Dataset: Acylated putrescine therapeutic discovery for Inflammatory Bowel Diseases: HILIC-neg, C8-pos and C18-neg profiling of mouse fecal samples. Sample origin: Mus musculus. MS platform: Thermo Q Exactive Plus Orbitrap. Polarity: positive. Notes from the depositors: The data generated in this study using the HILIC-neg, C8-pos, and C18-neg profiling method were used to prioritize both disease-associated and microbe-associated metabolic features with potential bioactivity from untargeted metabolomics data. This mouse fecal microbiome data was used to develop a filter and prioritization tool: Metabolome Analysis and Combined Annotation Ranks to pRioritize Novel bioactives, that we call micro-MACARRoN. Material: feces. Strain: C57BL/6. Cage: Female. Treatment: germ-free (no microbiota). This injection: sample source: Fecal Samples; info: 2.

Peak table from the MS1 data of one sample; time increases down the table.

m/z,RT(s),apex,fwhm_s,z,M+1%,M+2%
286.140,42,6.7e5,3,-,-,-
338.207,42,6.7e5,4,-,-,-
279.134,42,6.5e5,5,-,-,-
879.381,42,6.5e5,3,1,49,-
684.344,42,6.2e5,3,-,-,-
432.281,42,5.9e5,3,-,-,-
543.161,42,5.8e5,3,-,-,-
246.170,42,5.7e5,3,-,-,-
330.166,42,5.7e5,4,-,-,-
300.155,42,5.6e5,3,-,-,-
322.176,42,5.1e5,5,-,-,-
278.233,42,5.1e5,3,-,-,-
448.153,42,5.1e5,3,-,-,-
261.089,42,5.0e5,3,-,-,-
426.169,42,5.0e5,4,-,-,-
366.181,42,4.9e5,4,-,-,-
336.192,42,4.8e5,8,-,-,-
397.208,42,4.5e5,3,-,-,-
585.312,42,4.2e5,3,-,-,-
323.170,42,4.2e5,3,-,-,-
344.197,42,4.1e5,4,-,-,-
380.218,42,4.1e5,9,-,-,-
306.264,42,4.0e5,3,-,-,-
378.202,42,4.0e5,3,-,-,-
300.202,42,3.9e5,3,-,-,-
292.248,42,3.9e5,3,-,-,-
274.238,42,3.9e5,3,-,-,-
531.311,42,3.9e5,3,-,-,-
568.313,42,3.9e5,3,-,-,-
358.227,42,3.8e5,2,-,-,-
488.307,42,3.8e5,2,-,-,-
338.171,42,3.8e5,4,-,-,-
308.160,42,3.7e5,3,-,-,-
281.106,42,3.7e5,4,-,-,-
343.162,42,3.7e5,4,-,-,-
275.139,42,3.6e5,5,-,-,-
559.156,42,3.6e5,3,-,-,-
423.199,42,3.5e5,3,-,-,-
348.155,42,3.4e5,5,-,-,-
529.296,42,3.4e5,3,-,-,-
496.273,42,3.4e5,3,-,-,-
339.155,42,3.4e5,7,-,-,-
775.399,42,3.3e5,3,-,-,-
325.139,42,3.3e5,4,-,-,-
318.166,42,3.3e5,3,-,-,-
675.338,42,3.3e5,2,-,-,-
327.171,42,3.3e5,4,-,-,-
306.181,42,3.3e5,7,-,-,-
399.260,42,3.2e5,3,-,-,-
365.191,42,3.2e5,4,-,-,-
316.150,42,3.2e5,3,-,-,-
373.174,42,3.2e5,4,-,-,-
430.265,42,3.2e5,3,-,-,-
346.176,42,3.1e5,4,-,-,-
232.154,42,3.1e5,4,-,-,-
510.235,42,3.1e5,2,-,-,-
345.185,42,3.0e5,4,-,-,-
374.207,42,3.0e5,4,-,-,-
383.192,42,3.0e5,3,-,-,-
384.176,42,3.0e5,3,-,-,-
446.227,42,3.0e5,3,-,-,-
605.318,42,2.9e5,2,-,-,-
465.271,42,2.9e5,3,-,-,-
352.186,42,2.9e5,5,-,-,-
251.175,42,2.9e5,4,-,-,-
291.170,42,2.7e5,3,-,-,-
321.144,42,2.7e5,6,-,-,-
539.284,42,2.6e5,4,-,-,-
369.177,42,2.6e5,3,-,-,-
260.222,42,2.5e5,3,-,-,-
328.223,42,2.5e5,2,-,-,-
220.118,42,2.5e5,5,-,-,-
400.254,42,2.5e5,3,-,-,-
689.299,42,2.5e5,2,-,-,-
414.224,42,2.4e5,2,-,-,-
392.182,42,2.4e5,3,-,-,-
370.209,42,2.4e5,3,-,-,-
459.212,42,2.3e5,3,-,-,-
277.117,42,2.3e5,7,-,-,-
509.276,42,2.2e5,6,-,-,-
249.160,42,2.2e5,5,-,-,-
388.186,42,2.2e5,9,-,-,-
229.118,42,1.3e6,3,-,-,-
372.243,42,7.5e5,3,-,-,-
350.207,42,6.7e5,4,-,-,-
358.143,42,5.9e5,3,-,-,-
357.180,42,5.8e5,3,-,-,-
269.132,42,5.6e5,3,-,-,-
444.245,42,5.2e5,3,-,-,-
454.233,42,4.9e5,4,-,-,-
276.144,42,4.6e5,5,-,-,-
304.176,42,4.5e5,6,-,-,-
572.273,42,4.4e5,4,-,-,-
267.113,42,4.3e5,3,-,-,-
551.322,42,4.3e5,3,-,-,-
514.285,42,4.0e5,2,-,-,-
381.180,42,3.9e5,3,-,-,-
454.265,42,3.8e5,3,-,-,-
459.239,42,3.5e5,2,-,-,-
597.289,42,3.5e5,3,-,-,-
283.175,42,3.5e5,3,-,-,-
437.170,42,3.4e5,3,-,-,-
428.250,42,3.3e5,3,-,-,-
556.298,42,3.3e5,3,-,-,-
346.187,42,3.3e5,5,-,-,-
516.249,42,3.2e5,3,-,-,-
400.222,42,3.0e5,4,-,-,-
425.192,42,3.0e5,4,-,-,-
435.176,42,3.0e5,4,-,-,-
457.195,42,2.9e5,4,-,-,-
348.192,42,2.9e5,3,-,-,-
384.192,42,2.8e5,4,-,-,-
376.197,42,2.8e5,4,-,-,-
351.155,42,2.7e5,5,-,-,-
387.190,42,2.6e5,3,-,-,-
419.152,42,2.6e5,4,-,-,-
425.239,42,2.6e5,4,-,-,-
327.155,42,2.4e5,10,-,-,-
352.198,42,2.4e5,5,-,-,-
386.238,42,2.3e5,2,-,-,-
242.150,42,2.3e5,4,-,-,-
498.289,42,1.3e6,2,1,31,-
563.322,42,1.1e6,2,1,31,-
310.176,42,1.1e6,5,-,-,-
567.282,42,1.0e6,4,-,-,-
477.271,42,9.3e5,2,-,-,-
560.329,42,8.2e5,2,1,31,-
661.305,42,7.9e5,4,1,42,-
695.378,42,7.5e5,3,1,40,-
546.260,42,6.6e5,3,-,-,-
323.160,42,6.2e5,8,-,-,-
375.191,42,6.0e5,3,-,-,-
290.160,42,5.9e5,4,-,-,-
352.223,42,5.7e5,3,-,-,-
462.269,42,5.3e5,3,-,-,-
532.295,42,5.2e5,2,-,-,-
584.308,42,5.2e5,3,-,-,-
452.214,42,5.0e5,3,-,-,-
281.113,42,5.0e5,3,-,-,-
502.322,42,4.9e5,2,-,-,-
311.160,42,4.6e5,9,-,-,-
555.280,42,4.6e5,5,-,-,-
520.333,42,4.3e5,3,-,-,-
535.275,42,4.3e5,3,-,-,-
568.278,42,4.0e5,2,-,-,-
585.291,42,4.0e5,4,-,-,-
414.201,42,4.0e5,6,-,-,-
468.390,42,4.0e5,3,-,-,-
903.378,42,3.9e5,4,1,62,-
515.285,42,3.7e5,2,-,-,-
364.186,42,3.6e5,5,-,-,-
424.363,42,3.5e5,3,-,-,-
402.234,42,3.5e5,3,-,-,-
362.170,42,3.5e5,4,-,-,-
337.187,42,3.4e5,5,-,-,-
395.203,42,3.3e5,4,-,-,-
339.191,42,3.1e5,4,-,-,-
283.108,42,3.1e5,2,-,-,-
377.192,42,3.1e5,3,-,-,-
300.192,42,2.9e5,4,-,-,-
401.204,42,2.9e5,2,-,-,-
376.223,42,2.9e5,3,-,-,-
226.191,42,2.9e5,3,-,-,-
647.394,42,2.9e5,2,-,-,-
345.153,42,2.9e5,4,-,-,-
341.207,42,2.8e5,4,-,-,-
294.145,42,2.7e5,6,-,-,-
467.250,42,2.7e5,3,-,-,-
328.139,42,2.7e5,4,-,-,-
395.228,42,2.7e5,3,-,-,-
392.229,42,2.6e5,4,-,-,-
508.243,42,2.6e5,2,-,-,-
366.213,42,2.6e5,5,-,-,-
546.348,42,2.5e5,2,-,-,-
279.170,42,2.5e5,5,-,-,-
472.275,42,2.5e5,2,-,-,-
365.171,42,2.5e5,3,-,-,-
526.288,42,2.4e5,4,-,-,-
265.118,42,2.4e5,6,-,-,-
312.155,42,2.4e5,5,-,-,-
366.239,42,2.2e5,1,-,-,-
381.212,42,2.2e5,4,-,-,-
499.254,43,1.3e6,5,1,28,-
600.291,43,5.7e5,5,-,-,-
410.174,43,5.1e5,3,1,38,-
458.296,43,5.0e5,3,-,-,-
617.235,43,4.7e5,3,-,-,-
901.363,43,4.6e5,5,1,52,-
651.360,43,4.5e5,3,1,47,-
408.233,43,4.2e5,3,-,-,-
538.282,43,3.9e5,3,-,-,-
360.192,43,3.9e5,4,-,-,-
558.283,43,3.8e5,1,-,-,-
512.271,43,3.5e5,3,-,-,-
374.171,43,3.4e5,3,-,-,-
336.202,43,3.3e5,4,-,-,-
274.165,43,3.1e5,4,-,-,-
621.362,43,2.9e5,2,-,-,-
482.405,43,2.9e5,2,-,-,-
334.186,43,2.8e5,4,-,-,-
385.147,43,2.7e5,4,-,-,-
591.301,43,2.6e5,4,-,-,-
377.280,43,2.6e5,3,-,-,-
382.197,43,2.5e5,5,-,-,-
367.186,43,2.4e5,5,-,-,-
390.213,43,2.4e5,4,-,-,-
571.274,43,5.9e5,4,-,-,-
414.270,43,4.8e5,3,-,-,-
335.160,43,4.6e5,4,-,-,-
419.191,43,3.7e5,3,-,-,-
512.416,43,3.6e5,2,-,-,-
882.433,43,3.6e5,2,-,-,-
519.281,43,3.6e5,3,-,-,-
384.223,43,3.1e5,3,-,-,-
378.213,43,3.0e5,4,-,-,-
421.208,43,2.9e5,4,-,-,-
325.176,43,2.9e5,9,-,-,-
567.317,43,2.9e5,3,-,-,-
673.343,43,2.8e5,3,-,-,-
565.301,43,2.7e5,3,-,-,-
546.293,43,2.6e5,3,-,-,-
671.288,43,2.5e5,2,-,-,-
530.298,43,2.5e5,3,-,-,-
526.431,43,2.2e5,3,-,-,-
511.255,43,4.7e5,4,-,-,-
516.338,43,3.9e5,3,-,-,-
618.369,43,3.0e5,2,-,-,-
400.269,44,4.4e5,3,-,-,-
392.218,44,4.5e5,5,-,-,-
442.265,44,2.5e5,3,-,-,-
455.189,44,1.3e6,3,1,20,-
666.333,44,1.2e6,3,1,38,-
489.307,44,7.9e5,3,-,-,-
643.295,44,6.0e5,4,1,42,-
472.312,44,4.0e5,3,-,-,-
433.207,44,3.6e5,4,-,-,-
574.380,44,2.4e5,2,-,-,-
428.286,44,3.9e5,3,-,-,-
625.284,44,3.6e5,3,-,-,-
530.354,44,3.6e5,3,-,-,-
318.191,44,2.9e5,4,-,-,-
426.202,44,2.4e5,3,-,-,-
412.236,45,3.7e5,3,-,-,-
228.196,45,2.7e5,4,-,-,-
229.105,45,2.3e5,5,-,-,-
283.115,45,2.2e5,3,-,-,-
603.302,45,4.8e5,3,1,32,-
690.215,45,2.9e5,5,1,40,-
287.147,45,2.6e5,3,-,-,-
230.042,45,2.3e5,6,-,-,-
491.261,45,2.2e5,3,-,-,-
398.275,45,3.4e5,3,-,-,-
486.328,45,3.2e5,3,-,-,-
455.116,45,3.1e5,5,-,-,-
543.132,45,2.5e5,4,-,-,-
225.110,45,2.6e5,7,-,-,-
261.095,46,4.3e5,4,-,-,-
323.206,46,3.6e5,3,-,-,-
403.162,46,2.3e5,6,-,-,-
568.242,46,2.6e5,7,-,-,-
311.121,46,1.1e6,5,1,13,-
327.116,46,7.0e5,5,1,13,-
305.084,46,5.8e5,5,-,-,-
437.126,46,3.6e5,5,-,-,-
335.095,46,3.3e5,4,-,-,-
407.152,46,3.1e5,5,-,-,-
250.080,46,2.6e5,6,-,-,-
347.095,46,1.0e6,5,1,14,-
447.159,46,3.3e5,4,-,-,-
244.079,46,2.4e5,4,-,-,-
509.148,46,2.2e5,5,-,-,-
291.070,47,2.3e5,5,-,-,-
460.220,47,5.1e5,5,1,29,-
463.183,73,2.4e5,2,1,27,-
468.249,155,1.0e6,6,1,28,5
490.231,155,3.6e5,5,1,30,7
481.194,160,5.9e5,5,1,26,-
340.186,161,3.7e5,10,1,17,-
450.157,162,3.3e5,134,-,-,-
238.067,167,5.9e5,159,1,13,-
430.210,170,4.5e5,7,-,-,-
437.170,175,4.5e5,4,1,27,-
689.268,177,3.5e5,4,-,-,-
410.174,178,3.0e5,4,-,-,-
639.323,180,1.1e6,9,1,36,9
381.180,180,6.3e5,3,1,21,-
533.297,180,4.9e5,9,-,-,-
502.286,180,3.9e5,7,-,-,-
469.245,181,6.8e5,6,1,25,-
843.357,181,4.1e5,3,1,52,16
507.241,182,2.2e5,7,1,28,-
479.158,182,2.9e5,4,-,-,-
535.276,183,3.1e5,6,1,31,-
598.335,183,3.6e5,5,1,37,-
667.236,184,2.3e5,7,1,44,-
584.308,185,3.4e5,5,1,26,-
468.244,185,1.1e6,4,-,-,-
549.292,185,1.1e6,6,1,33,8
473.199,185,4.4e5,4,1,23,-
511.255,186,1.2e6,4,-,-,-
568.313,186,4.0e5,4,1,35,-
871.352,186,3.2e5,4,1,50,-
901.363,187,7.9e5,4,1,57,-
512.256,187,2.9e5,4,-,-,-
454.264,187,2.2e5,3,-,-,-
879.381,187,2.6e5,4,1,55,-
488.252,187,8.7e5,5,-,-,-
671.257,187,3.0e5,3,1,38,-
455.217,188,4.7e5,3,1,30,-
272.089,188,3.9e5,4,1,15,-
477.200,188,3.9e5,3,1,25,-
556.297,189,3.1e5,3,-,-,-
448.207,189,2.8e5,4,1,22,-
392.228,189,2.7e5,7,-,-,-
334.186,189,1.0e6,6,1,16,-
621.313,189,9.2e5,6,1,36,-
339.141,189,3.9e5,7,1,17,-
477.271,190,5.3e5,5,1,25,-
410.253,190,2.7e5,3,1,22,-
414.270,191,4.5e5,6,-,-,-
606.257,191,7.0e5,3,1,34,8
636.268,191,1.4e6,3,1,38,10
546.260,192,1.1e6,3,1,32,8
567.281,192,1.1e6,13,1,36,-
614.286,192,4.3e5,5,1,30,10
598.252,192,3.4e5,4,1,45,-
666.279,192,2.6e5,3,1,39,-
377.280,192,4.5e5,6,-,-,-
380.218,193,2.8e5,4,-,-,-
897.342,193,3.1e5,3,-,-,-
458.296,193,4.6e5,5,1,26,-
514.240,194,2.5e5,3,-,-,-
637.216,194,3.2e5,4,1,40,-
323.206,194,1.0e6,6,-,-,-
392.218,194,8.9e5,4,1,25,-
340.233,194,5.0e5,6,1,15,-
414.200,194,2.8e5,3,1,19,-
345.189,194,2.6e5,5,-,-,-
505.265,195,6.9e5,4,1,27,-
527.248,195,3.9e5,4,-,-,-
561.329,195,2.7e5,5,1,23,-
560.328,195,9.1e5,5,-,-,-
629.277,195,3.6e5,3,1,31,14
589.286,196,2.6e5,5,1,36,-
327.141,196,4.3e5,10,1,19,-
502.322,196,4.2e5,4,1,30,-
277.128,196,4.1e5,4,1,14,-
367.209,196,4.0e5,10,-,-,-
611.267,196,1.4e6,3,1,31,-
398.239,196,3.6e5,5,-,-,-
643.295,196,3.6e5,4,1,36,-
531.310,196,3.2e5,3,-,-,-
440.194,196,2.2e5,3,-,-,-
549.321,197,2.2e5,5,-,-,-
491.260,197,8.5e5,3,1,25,-
532.294,197,6.6e5,3,1,31,-
433.206,197,1.1e6,3,1,22,-
519.281,197,4.3e5,4,1,30,-
546.349,197,2.7e5,4,-,-,-
426.202,198,5.2e5,3,1,31,-
591.301,198,2.2e5,5,-,-,-
490.337,198,3.6e5,3,1,33,-
254.172,198,3.1e5,5,1,14,-
487.255,198,2.9e5,3,1,25,-
336.202,198,2.2e5,8,-,-,-
549.137,198,3.9e5,6,-,-,-
384.259,199,3.6e5,5,1,20,-
442.265,199,3.8e5,4,1,22,-
442.197,199,3.3e5,3,1,22,-
651.360,199,1.2e6,6,1,36,10
673.342,199,3.8e5,5,1,40,-
640.316,199,2.3e5,3,1,44,-
596.292,200,4.2e5,3,-,-,-
546.294,200,4.2e5,4,1,22,-
476.358,200,3.5e5,3,1,29,-
516.249,200,3.0e5,3,1,26,-
602.318,200,2.2e5,4,1,24,-
684.344,201,1.1e6,3,1,37,-
428.286,201,9.7e5,4,1,19,-
553.264,201,3.4e5,4,-,-,-
538.231,201,3.2e5,3,1,30,-
531.281,201,3.0e5,5,-,-,-
567.318,201,9.6e5,4,1,37,7
507.278,201,2.5e5,6,-,-,-
632.349,202,2.6e5,5,-,-,-
398.254,202,2.5e5,8,1,22,-
515.286,202,2.3e5,7,-,-,-
472.312,202,1.0e6,4,1,25,-
704.350,203,4.6e5,3,-,-,-
561.291,203,4.2e5,4,-,-,-
318.191,203,2.9e5,5,-,-,-
635.200,203,3.5e5,3,1,41,-
412.254,204,3.3e5,6,-,-,-
584.308,204,3.4e5,5,-,-,-
547.312,204,3.3e5,3,1,35,-
446.288,204,2.7e5,3,1,26,-
529.294,204,6.3e5,3,1,32,-
596.344,205,1.0e6,4,1,34,7
516.338,205,7.6e5,4,1,27,-
610.372,205,3.0e5,3,1,40,-
